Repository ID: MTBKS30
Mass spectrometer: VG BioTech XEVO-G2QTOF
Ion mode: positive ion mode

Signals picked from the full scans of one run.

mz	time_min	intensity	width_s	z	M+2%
154.083	2.65	1.7e2	5	-	-
363.097	2.65	1.5e2	6	-	-
137.058	2.65	6.3e2	4	-	-
172.096	2.65	3.5e2	3	-	-
661.258	2.65	3.0e2	4	-	-
822.308	2.65	2.9e2	3	-	-
157.048	2.65	2.8e2	7	-	-
182.120	2.65	1.4e2	5	-	-
179.033	2.66	7.6e2	8	-	-
165.091	2.66	6.0e2	5	-	-
176.106	2.66	2.5e2	3	-	-
242.141	2.66	1.7e2	6	-	-
213.116	2.66	1.6e2	6	-	-
477.191	2.66	1.4e2	6	-	-
111.044	2.66	1.4e2	5	-	-
165.056	2.68	4.2e2	4	-	-
328.119	2.68	2.8e2	8	-	-
248.128	2.68	2.5e2	6	-	-
135.044	2.68	1.7e2	5	-	-
518.152	2.68	1.4e2	15	-	-
337.090	2.70	6.0e2	5	-	-
145.029	2.70	5.0e2	7	-	-
346.128	2.70	5.0e2	10	-	-
762.109	2.70	4.8e2	6	-	-
690.259	2.70	2.1e2	6	-	-
241.099	2.70	1.8e2	6	-	-
339.156	2.71	5.3e2	8	-	-
207.099	2.71	3.5e2	18	-	-
354.097	2.71	2.9e2	7	-	-
151.075	2.71	1.9e2	12	-	-
141.958	2.75	3.0e2	10	-	-
167.071	2.75	2.6e2	16	-	-
273.057	2.75	2.4e2	7	-	-
808.117	2.75	1.7e2	9	-	-
483.123	2.75	1.5e2	7	-	-
147.045	2.75	1.2e2	8	-	-
195.103	2.75	1.2e2	14	-	-
127.039	2.77	2.4e2	9	-	-
500.125	2.77	1.8e2	14	-	-
274.106	2.77	1.4e2	6	-	-
